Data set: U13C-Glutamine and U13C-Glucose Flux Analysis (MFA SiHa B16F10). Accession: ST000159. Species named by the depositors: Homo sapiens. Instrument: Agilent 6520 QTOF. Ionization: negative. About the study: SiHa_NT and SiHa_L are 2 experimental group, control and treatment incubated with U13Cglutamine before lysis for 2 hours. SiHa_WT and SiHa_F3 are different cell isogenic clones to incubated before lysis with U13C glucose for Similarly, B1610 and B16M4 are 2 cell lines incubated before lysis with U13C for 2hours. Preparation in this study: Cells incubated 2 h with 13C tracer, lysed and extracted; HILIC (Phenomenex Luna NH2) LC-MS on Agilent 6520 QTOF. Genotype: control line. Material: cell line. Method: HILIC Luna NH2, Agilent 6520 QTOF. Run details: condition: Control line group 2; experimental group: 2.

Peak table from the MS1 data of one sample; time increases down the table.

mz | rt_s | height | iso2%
294.891 | 1132 | 2.4e3 | -
254.901 | 1132 | 2.2e3 | -
309.086 | 1133 | 1.1e3 | -
459.303 | 1133 | 1.0e3 | -
351.859 | 1135 | 1.0e3 | -
337.898 | 1136 | 2.8e3 | -
257.925 | 1136 | 1.5e3 | -
249.017 | 1136 | 1.3e3 | -
193.040 | 1137 | 1.3e3 | -
188.936 | 1137 | 1.1e3 | -
134.934 | 1137 | 1.1e3 | -
214.912 | 1138 | 2.6e3 | -
408.012 | 1139 | 2.2e3 | -
402.995 | 1139 | 1.4e3 | -
348.855 | 1139 | 1.1e3 | -
691.977 | 1140 | 3.7e3 | -
880.021 | 1140 | 3.5e3 | -
1030.014 | 1140 | 2.1e3 | -
354.855 | 1141 | 1.1e3 | -
285.098 | 1143 | 1.3e3 | -
304.166 | 1143 | 1.1e3 | -
230.859 | 1145 | 1.5e3 | -
447.272 | 1145 | 1.2e3 | -
459.308 | 1145 | 1.2e3 | -
351.860 | 1145 | 1.1e3 | -
410.018 | 1145 | 1.0e3 | -
212.912 | 1146 | 2.7e3 | -
335.902 | 1146 | 2.4e3 | -
330.898 | 1146 | 1.5e3 | -
259.921 | 1146 | 1.3e3 | -
197.903 | 1146 | 1.1e3 | -
193.045 | 1147 | 1.2e3 | -
271.098 | 1147 | 1.2e3 | -
448.000 | 1147 | 1.2e3 | -
463.977 | 1147 | 1.1e3 | -
176.925 | 1148 | 3.3e3 | -
253.020 | 1148 | 1.9e3 | -
235.111 | 1148 | 1.1e3 | -
433.294 | 1149 | 2.4e3 | -
427.026 | 1149 | 1.0e3 | -
332.861 | 1151 | 1.2e3 | -
150.940 | 1152 | 1.8e3 | -
236.863 | 1152 | 1.2e3 | -
186.974 | 1153 | 2.2e3 | -
605.999 | 1153 | 1.2e3 | -
255.233 | 1154 | 3.0e3 | -
283.265 | 1154 | 2.0e3 | -
364.888 | 1154 | 1.2e3 | -
237.093 | 1154 | 1.1e3 | -
193.039 | 1155 | 1.3e3 | -
177.038 | 1155 | 1.3e3 | -
230.861 | 1155 | 1.1e3 | -
176.923 | 1156 | 3.5e3 | -
204.913 | 1156 | 2.3e3 | -
211.915 | 1156 | 1.3e3 | -
233.047 | 1158 | 2.0e3 | -
428.838 | 1158 | 1.2e3 | -
157.123 | 1158 | 1.2e3 | -
270.930 | 1159 | 1.9e3 | -
414.868 | 1159 | 1.7e3 | -
288.910 | 1161 | 1.9e3 | -
577.236 | 1162 | 1.0e3 | -
866.357 | 1164 | 1.4e3 | -
310.084 | 1164 | 1.2e3 | -
343.047 | 1164 | 1.1e3 | -
191.020 | 1165 | 1.9e3 | -
285.046 | 1166 | 1.5e3 | -
364.030 | 1166 | 1.2e3 | -
325.078 | 1167 | 4.3e3 | -
380.000 | 1167 | 1.6e3 | -
193.043 | 1167 | 1.1e3 | -
216.920 | 1167 | 1.1e3 | -
307.075 | 1168 | 3.4e3 | -
305.062 | 1168 | 3.3e3 | -
327.085 | 1168 | 2.3e3 | -
248.870 | 1168 | 2.2e3 | -
216.052 | 1168 | 1.9e3 | -
172.062 | 1168 | 1.3e3 | -
395.975 | 1168 | 1.1e3 | -
344.047 | 1168 | 1.0e3 | -
308.080 | 1169 | 3.5e3 | -
216.053 | 1169 | 1.9e3 | -
271.098 | 1169 | 1.4e3 | -
285.097 | 1169 | 1.3e3 | -
128.036 | 1169 | 1.1e3 | -
328.083 | 1170 | 1.3e3 | -
360.023 | 1170 | 1.3e3 | -
424.036 | 1171 | 2.0e3 | -
150.941 | 1171 | 1.9e3 | -
475.303 | 1171 | 1.2e3 | -
152.932 | 1171 | 1.1e3 | -
311.087 | 1171 | 1.1e3 | -
332.867 | 1171 | 1.1e3 | -
463.275 | 1171 | 1.0e3 | -
326.082 | 1172 | 2.6e3 | -
255.233 | 1172 | 1.0e3 | -
309.081 | 1173 | 2.0e3 | -
380.004 | 1173 | 1.1e3 | -
416.269 | 1174 | 1.7e3 | -
193.049 | 1174 | 1.1e3 | -
